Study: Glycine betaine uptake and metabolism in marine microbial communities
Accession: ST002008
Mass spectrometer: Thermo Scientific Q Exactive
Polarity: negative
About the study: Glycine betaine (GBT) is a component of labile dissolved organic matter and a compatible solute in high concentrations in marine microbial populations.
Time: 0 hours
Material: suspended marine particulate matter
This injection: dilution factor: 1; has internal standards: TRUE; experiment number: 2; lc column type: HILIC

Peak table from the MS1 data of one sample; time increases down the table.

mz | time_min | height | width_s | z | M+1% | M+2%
60.9672 | 12.82 | 2.3e5 | 10 | - | - | -
105.9348 | 12.82 | 1.6e5 | 23 | - | - | -
74.0235 | 12.82 | 1.4e5 | 7 | - | - | -
181.0137 | 12.84 | 3.1e5 | 7 | - | - | -
60.9669 | 12.84 | 2.8e5 | 28 | - | - | -
256.9468 | 12.85 | 9.8e4 | 5 | - | - | -
61.0018 | 12.88 | 6.3e5 | 9 | - | - | -
144.0558 | 12.88 | 1.6e5 | 11 | - | - | -
314.8815 | 12.90 | 1.1e5 | 9 | - | - | -
211.9174 | 12.91 | 1.4e5 | 12 | - | - | -
227.9776 | 12.93 | 2.2e5 | 29 | - | - | -
115.0025 | 12.93 | 1.5e5 | 33 | - | - | -
146.0238 | 12.93 | 1.0e5 | 8 | - | - | -
129.0548 | 12.93 | 9.6e4 | 15 | - | - | -
172.9762 | 12.96 | 2.7e5 | 97 | - | - | -
90.0086 | 12.96 | 2.5e5 | 7 | - | - | -
236.9148 | 12.96 | 2.0e5 | 8 | - | - | -
198.0781 | 12.96 | 1.4e5 | 7 | - | - | -
133.9841 | 12.96 | 1.2e5 | 14 | - | - | -
237.1242 | 12.96 | 9.4e4 | 11 | - | - | -
60.9665 | 12.98 | 1.4e5 | 7 | - | - | -
137.0347 | 12.98 | 1.4e5 | 18 | - | - | -
138.0663 | 12.98 | 1.2e5 | 6 | - | - | -
286.8888 | 12.99 | 2.2e5 | 21 | - | - | -
118.0400 | 13.01 | 5.4e5 | 8 | - | - | -
253.9027 | 13.01 | 2.1e5 | 39 | - | - | -
190.9744 | 13.01 | 1.6e5 | 22 | - | - | -
190.0729 | 13.01 | 1.2e5 | 7 | - | - | -
256.9112 | 13.02 | 2.7e5 | 10 | - | - | -
203.9285 | 13.02 | 1.8e5 | 25 | - | - | -
223.9250 | 13.02 | 1.2e5 | 11 | - | - | -
346.8769 | 13.02 | 1.1e5 | 4 | - | - | -
61.0270 | 13.04 | 3.4e5 | 24 | - | - | -
117.0183 | 13.04 | 1.3e5 | 20 | - | - | -
112.9981 | 13.04 | 1.2e5 | 11 | - | - | -
103.0025 | 13.05 | 3.8e5 | 14 | - | - | -
256.8906 | 13.05 | 1.7e5 | 17 | - | - | -
88.0028 | 13.05 | 1.2e5 | 12 | - | - | -
173.0825 | 13.05 | 1.0e5 | 9 | - | - | -
61.0038 | 13.07 | 4.0e5 | 12 | - | - | -
222.9297 | 13.07 | 1.7e5 | 55 | - | - | -
174.9736 | 13.07 | 1.0e5 | 5 | - | - | -
249.9702 | 13.09 | 1.2e5 | 22 | - | - | -
116.9333 | 13.09 | 1.2e5 | 7 | - | - | -
60.9671 | 13.10 | 2.3e5 | 11 | - | - | -
348.8705 | 13.10 | 1.3e5 | 6 | - | - | -
96.9589 | 13.10 | 1.1e5 | 17 | - | - | -
75.9934 | 13.12 | 2.4e5 | 138 | - | - | -
264.8999 | 13.12 | 1.2e5 | 13 | - | - | -
138.0187 | 13.13 | 2.1e5 | 32 | - | - | -
238.9486 | 13.15 | 3.0e5 | 37 | - | - | -
61.9985 | 13.15 | 2.0e5 | 22 | - | - | -
262.9077 | 13.15 | 1.4e5 | 7 | - | - | -
236.9148 | 13.15 | 1.4e5 | 12 | - | - | -
246.9300 | 13.16 | 2.8e5 | 39 | - | - | -
266.4106 | 13.16 | 8.0e4 | 5 | - | - | -
80.0105 | 13.18 | 1.2e5 | 22 | - | - | -
134.9809 | 13.20 | 1.3e5 | 52 | - | - | -
232.9241 | 13.20 | 1.1e5 | 11 | - | - | -
129.0911 | 13.20 | 1.0e5 | 11 | - | - | -
314.8815 | 13.21 | 1.4e5 | 12 | - | - | -
223.9250 | 13.21 | 1.1e5 | 8 | - | - | -
85.0284 | 13.21 | 9.7e4 | 10 | - | - | -
286.8887 | 13.26 | 1.7e5 | 11 | - | - | -
180.9574 | 13.27 | 4.3e5 | 96 | - | - | -
125.8989 | 13.27 | 1.2e5 | 18 | - | - | -
314.8816 | 13.31 | 1.6e5 | 9 | - | - | -
198.9556 | 13.31 | 1.4e5 | 41 | - | - | -
339.9046 | 13.31 | 1.3e5 | 9 | - | - | -
60.9667 | 13.32 | 2.3e5 | 24 | - | - | -
96.0080 | 13.32 | 1.6e5 | 25 | - | - | -
82.0398 | 13.34 | 5.0e5 | 13 | - | - | -
107.0433 | 13.34 | 4.9e5 | 10 | - | - | -
175.0619 | 13.34 | 3.8e5 | 14 | - | - | -
97.0396 | 13.34 | 2.2e5 | 15 | - | - | -
134.0714 | 13.34 | 1.9e5 | 8 | - | - | -
228.0888 | 13.34 | 1.4e5 | 14 | - | - | -
100.0393 | 13.35 | 1.4e5 | 11 | - | - | -
112.9845 | 13.35 | 1.2e5 | 11 | - | - | -
118.0400 | 13.37 | 5.3e5 | 16 | - | - | -
133.0510 | 13.37 | 4.7e5 | 15 | - | - | -
90.0086 | 13.37 | 4.7e5 | 4 | - | - | -
107.0240 | 13.37 | 4.5e5 | 11 | - | - | -
189.0776 | 13.37 | 3.3e5 | 19 | - | - | -
172.0622 | 13.37 | 3.1e5 | 18 | - | - | -
121.0396 | 13.37 | 3.0e5 | 14 | - | - | -
144.0558 | 13.37 | 2.9e5 | 8 | - | - | -
198.0781 | 13.37 | 2.5e5 | 14 | - | - | -
116.0243 | 13.37 | 2.3e5 | 8 | - | - | -
187.0620 | 13.37 | 2.2e5 | 14 | - | - | -
67.0290 | 13.37 | 2.1e5 | 7 | - | - | -
173.0461 | 13.37 | 1.8e5 | 14 | - | - | -
174.0667 | 13.37 | 1.8e5 | 13 | - | - | -
160.0622 | 13.37 | 1.7e5 | 8 | - | - | -
135.0303 | 13.37 | 1.7e5 | 6 | - | - | -
61.0100 | 13.37 | 1.7e5 | 19 | - | - | -
164.0822 | 13.37 | 1.6e5 | 13 | - | - | -
117.0187 | 13.37 | 1.6e5 | 14 | - | - | -
133.0397 | 13.37 | 1.6e5 | 7 | - | - | -
104.0243 | 13.37 | 1.5e5 | 7 | - | - | -
